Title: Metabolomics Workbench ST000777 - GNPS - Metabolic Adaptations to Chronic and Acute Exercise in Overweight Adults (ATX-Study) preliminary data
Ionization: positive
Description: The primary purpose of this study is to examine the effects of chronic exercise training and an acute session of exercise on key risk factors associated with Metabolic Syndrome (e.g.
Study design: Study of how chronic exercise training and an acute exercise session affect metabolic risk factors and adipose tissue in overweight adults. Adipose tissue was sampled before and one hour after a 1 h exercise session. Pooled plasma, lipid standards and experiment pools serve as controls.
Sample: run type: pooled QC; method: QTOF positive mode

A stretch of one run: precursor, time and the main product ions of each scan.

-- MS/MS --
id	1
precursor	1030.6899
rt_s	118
104.1075 (8)
184.0759 (6)
473.2696 (7)
492.3471 (11)
510.3524 (43)
524.3781 (6)
532.3347 (18)
938.5516 (6)
952.5864 (9)
1019.7045 (111)
1030.6793 (1000)

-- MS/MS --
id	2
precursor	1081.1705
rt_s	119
104.1128 (30)
473.2609 (49)
473.2885 (44)
532.3337 (302)
533.3408 (52)
1020.1316 (16)
1041.6613 (70)
1041.6821 (16)
1050.1777 (104)
1050.6503 (16)
1051.1517 (62)
1081.1637 (1000)

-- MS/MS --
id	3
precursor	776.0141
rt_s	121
104.1083 (59)
184.0730 (68)
473.2615 (226)
492.3420 (106)
510.3550 (740)
511.3499 (22)
511.3796 (22)
532.3391 (1000)
533.3431 (93)
613.4590 (37)
616.1725 (130)
617.1765 (144)
776.0115 (669)

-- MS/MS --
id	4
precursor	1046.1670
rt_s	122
104.1091 (12)
473.2650 (24)
492.3508 (26)
510.3488 (14)
510.3656 (41)
532.3415 (47)
533.3319 (18)
534.3438 (14)
882.4053 (14)
985.5255 (15)
1046.1617 (1000)

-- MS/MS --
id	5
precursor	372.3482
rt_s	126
73.0319 (22)
133.0864 (32)
177.1109 (16)
283.2633 (747)
327.0065 (29)
327.2016 (80)
337.3066 (16)
355.1085 (226)
355.1997 (91)
355.2847 (16)
356.0726 (52)
372.3466 (1000)

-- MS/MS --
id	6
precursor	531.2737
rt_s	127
79.0567 (14)
119.0861 (328)
133.0653 (79)
235.1544 (14)
307.1201 (49)
397.2021 (31)
402.7729 (19)
403.2701 (12)
411.1702 (63)
471.1468 (34)
472.2825 (7)
473.2719 (94)
529.5865 (14)
531.2759 (1000)

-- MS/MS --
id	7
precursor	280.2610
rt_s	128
67.0560 (61)
69.0704 (64)
81.0716 (110)
95.0872 (123)
98.9763 (1000)
99.9768 (118)
113.0610 (89)
126.0913 (123)
127.0862 (65)
135.1188 (169)
149.0243 (356)
150.0272 (446)
151.0945 (59)
158.9967 (337)
159.0348 (402)
160.0022 (241)
160.0367 (379)
165.1650 (75)
201.0459 (190)
202.0560 (330)
210.1211 (70)
219.0523 (100)
219.0956 (93)
220.0605 (162)
220.0905 (313)
238.1566 (214)
263.2320 (162)
263.2521 (78)

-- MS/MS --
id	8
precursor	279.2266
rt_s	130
71.9550 (28)
98.9761 (1000)
149.0232 (369)
158.9964 (315)
159.0329 (787)
173.0513 (42)
177.0395 (38)
201.0466 (294)
205.0866 (55)
219.0178 (32)
219.0534 (165)
219.0897 (197)
279.2242 (69)

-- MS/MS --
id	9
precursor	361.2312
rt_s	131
301.2111 (1000)
361.2329 (359)

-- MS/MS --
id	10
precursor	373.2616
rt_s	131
244.8870 (116)
284.2660 (333)
295.1949 (1000)
355.2081 (186)
355.2494 (47)

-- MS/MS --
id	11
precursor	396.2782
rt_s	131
84.0833 (74)
123.1211 (24)
124.1196 (24)
295.1950 (1000)
313.2055 (29)
323.3187 (112)
355.2072 (95)
355.2233 (56)
379.3806 (53)

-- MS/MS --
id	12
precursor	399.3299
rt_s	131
59.0665 (43)
199.0697 (113)
277.1980 (63)
279.2176 (1000)
299.1634 (113)
321.2130 (152)
339.2427 (286)
339.2729 (253)

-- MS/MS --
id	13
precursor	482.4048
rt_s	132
133.0900 (57)
177.1111 (22)
283.1685 (224)
295.1993 (228)
362.2373 (95)
410.1801 (151)
421.1584 (34)
422.2389 (136)
422.2700 (68)
465.3678 (466)
482.4044 (1000)

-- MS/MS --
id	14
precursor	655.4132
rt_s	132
279.2185 (93)
301.2089 (155)
535.1548 (34)
535.4510 (199)
535.4725 (23)
553.4610 (46)
559.1603 (23)
573.4211 (47)
577.0951 (47)
595.1131 (36)
595.2422 (48)
595.4902 (24)
595.5148 (162)
613.5244 (24)
655.4185 (1000)

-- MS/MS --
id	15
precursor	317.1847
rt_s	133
136.9211 (500)
196.9185 (848)
256.9659 (205)
257.0406 (205)
299.1573 (148)
317.1855 (1000)

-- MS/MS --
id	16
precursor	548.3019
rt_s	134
119.0884 (271)
133.0667 (78)
263.1264 (42)
263.1476 (66)
531.2460 (188)
531.2795 (1000)
548.2949 (896)

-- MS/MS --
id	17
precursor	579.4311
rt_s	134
219.1747 (10)
301.2122 (422)
304.8976 (22)
323.2333 (12)
415.1622 (27)
459.1361 (70)
519.2447 (30)
519.2607 (15)
561.3583 (31)
579.4297 (1000)

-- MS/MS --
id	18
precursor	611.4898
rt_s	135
295.1946 (1000)
355.2204 (112)
551.3278 (27)
551.4323 (969)
611.4913 (57)

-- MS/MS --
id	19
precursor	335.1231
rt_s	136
335.1258 (1000)
335.1890 (228)
335.2229 (152)
335.2566 (51)

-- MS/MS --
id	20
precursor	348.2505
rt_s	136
98.9852 (250)
175.0003 (54)
176.9884 (230)
255.0051 (87)
331.0059 (547)
348.2494 (1000)

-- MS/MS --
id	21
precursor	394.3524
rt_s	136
88.1136 (41)
89.0630 (96)
100.1092 (102)
100.1175 (29)
133.0895 (151)
195.1247 (143)
311.1776 (77)
377.2484 (28)
377.2633 (140)
377.3318 (1000)

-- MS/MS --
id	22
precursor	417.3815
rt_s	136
88.1099 (18)
89.1161 (8)
100.1159 (13)
295.1875 (7)
296.2007 (115)
297.2004 (216)
297.2170 (45)
298.2825 (23)
314.1850 (23)
334.1798 (24)
335.1129 (36)
335.1507 (24)
357.2409 (57)
357.2602 (25)
417.3814 (1000)

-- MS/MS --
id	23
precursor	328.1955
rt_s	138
73.0321 (308)
88.1148 (145)
89.0622 (559)
98.9856 (461)
133.0869 (356)
161.0796 (65)
175.0029 (341)
216.0211 (303)
223.9464 (154)
251.9930 (327)
283.1776 (823)
311.1758 (1000)

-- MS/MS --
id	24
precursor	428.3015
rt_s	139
88.1141 (69)
100.1157 (146)
102.1269 (44)
165.0885 (28)
271.1576 (445)
299.1409 (126)
310.1561 (51)
411.1909 (267)
428.3026 (1000)

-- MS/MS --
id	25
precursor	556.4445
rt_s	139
371.2326 (108)
371.2512 (32)
452.1622 (72)
496.1536 (100)
556.4402 (1000)

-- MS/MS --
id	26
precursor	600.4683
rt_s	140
89.0613 (166)
133.0860 (34)
415.2510 (351)
415.2671 (60)
480.2122 (64)
600.4637 (1000)

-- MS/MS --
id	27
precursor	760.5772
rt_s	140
133.0860 (19)
214.2542 (12)
716.4240 (173)
743.5694 (132)
760.5778 (1000)

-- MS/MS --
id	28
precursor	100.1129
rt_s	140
53.0427 (68)
55.0577 (904)
58.0669 (30)
58.0732 (36)
83.0869 (814)
100.1148 (1000)

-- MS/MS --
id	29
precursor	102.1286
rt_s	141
58.0696 (11)
60.0474 (282)
60.0839 (197)
102.1296 (1000)

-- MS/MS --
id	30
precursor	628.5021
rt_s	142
85.1021 (15)
89.0570 (35)
133.0832 (24)
177.1175 (39)
221.1375 (25)
265.1650 (20)
285.2682 (11)
329.3108 (30)
523.4130 (19)
611.4686 (280)
628.4971 (1000)

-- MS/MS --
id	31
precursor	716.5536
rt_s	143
616.1888 (72)
617.1750 (446)
654.1300 (37)
699.5158 (115)
716.5433 (1000)

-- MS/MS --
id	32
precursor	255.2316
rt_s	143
57.0703 (61)
84.0818 (148)
108.0855 (167)
154.0839 (1000)

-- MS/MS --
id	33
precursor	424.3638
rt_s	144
57.0725 (266)
88.1139 (221)
89.0671 (111)
239.1470 (1000)
407.3395 (712)

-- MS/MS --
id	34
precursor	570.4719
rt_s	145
215.1296 (109)
311.2840 (84)
311.3078 (131)
466.1555 (44)
510.2663 (46)
510.3491 (46)
570.4723 (1000)

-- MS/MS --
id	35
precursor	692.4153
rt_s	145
119.0855 (64)
133.0627 (136)
277.1131 (33)
295.1144 (236)
407.2470 (76)
541.3174 (423)
545.2505 (137)
632.1314 (99)
632.1775 (750)
675.3856 (1000)
692.4244 (438)

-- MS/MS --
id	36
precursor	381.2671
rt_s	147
172.9416 (90)
196.1261 (21)
214.9838 (99)
216.9243 (22)
260.9547 (206)
321.0616 (21)
321.0958 (27)
321.2093 (1000)
322.2090 (21)
381.2659 (84)

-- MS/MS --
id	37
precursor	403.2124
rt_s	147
280.9171 (158)
280.9337 (32)
298.9248 (65)
342.9572 (234)
403.2166 (1000)

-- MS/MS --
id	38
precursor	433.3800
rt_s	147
88.1120 (56)
119.0867 (13)
249.2222 (38)
294.2469 (62)
360.2902 (175)
416.2206 (196)
433.3806 (1000)

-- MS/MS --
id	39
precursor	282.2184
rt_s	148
73.0368 (115)
98.9738 (537)
101.9513 (409)
102.9728 (137)
179.0948 (362)
199.1480 (953)
219.1208 (1000)
265.1335 (660)

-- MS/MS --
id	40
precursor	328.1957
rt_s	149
89.0633 (168)
98.9844 (150)
133.0902 (205)
251.9961 (43)
252.0488 (218)
283.1807 (392)
311.1653 (880)
311.1837 (145)
328.1959 (1000)

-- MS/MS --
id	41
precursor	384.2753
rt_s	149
73.0271 (14)
175.9169 (84)
217.9664 (58)
227.1252 (191)
255.1187 (379)
288.9434 (54)
384.2725 (1000)

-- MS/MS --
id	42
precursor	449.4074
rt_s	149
59.0625 (49)
376.3301 (316)
449.4097 (1000)

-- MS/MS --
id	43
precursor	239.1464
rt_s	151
84.0807 (581)
85.0423 (292)
105.0325 (270)
127.0484 (803)
154.0883 (98)
155.0797 (493)
163.0685 (303)
163.0770 (573)
170.0781 (172)
178.9654 (318)
197.0929 (1000)

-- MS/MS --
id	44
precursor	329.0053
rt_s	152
80.9695 (30)
88.1126 (62)
98.9853 (1000)
174.9924 (322)
176.9876 (463)
250.9945 (228)
252.9949 (263)
312.1700 (293)
329.0049 (821)

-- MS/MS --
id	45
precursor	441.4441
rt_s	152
101.1065 (27)
321.2081 (1000)
380.9467 (35)
381.2278 (270)
381.2588 (29)
441.4412 (38)

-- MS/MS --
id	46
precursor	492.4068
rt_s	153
86.1011 (217)
100.1134 (70)
102.1264 (186)
163.0225 (157)
242.1605 (109)
251.0553 (176)
307.1096 (215)
363.1701 (701)
363.1855 (111)
370.2231 (101)
411.0904 (71)
419.2319 (622)
433.2650 (486)
475.2985 (1000)
492.4018 (596)

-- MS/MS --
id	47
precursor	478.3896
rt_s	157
88.1141 (633)
283.0512 (43)
313.9993 (45)
418.1842 (30)
478.3860 (1000)

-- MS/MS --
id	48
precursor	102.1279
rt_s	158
53.0047 (7)
57.0769 (7)
58.0697 (7)
59.9044 (9)
60.0476 (312)
60.0848 (198)
102.1299 (1000)

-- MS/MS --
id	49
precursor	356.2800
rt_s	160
57.0709 (24)
73.0306 (277)
121.0626 (137)
121.0702 (41)
133.0836 (201)
165.0957 (72)
177.1129 (25)
227.1265 (1000)
234.9057 (86)
283.1714 (535)
283.2005 (63)
311.1638 (533)
339.1629 (34)
339.2357 (103)
339.2500 (57)
356.2772 (335)

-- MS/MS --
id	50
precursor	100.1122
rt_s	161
53.0407 (65)
55.0568 (1000)
58.0675 (31)
71.9533 (36)
83.0876 (581)
100.1147 (770)

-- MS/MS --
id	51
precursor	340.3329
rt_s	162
57.0722 (164)
59.0627 (633)
73.0262 (53)
73.0348 (33)
98.9789 (162)
100.1100 (70)
113.1335 (173)
133.0909 (241)
165.0926 (60)
211.0967 (1000)
235.1108 (36)
280.1702 (78)
280.2599 (155)
284.1722 (78)
323.1249 (167)
340.3331 (171)
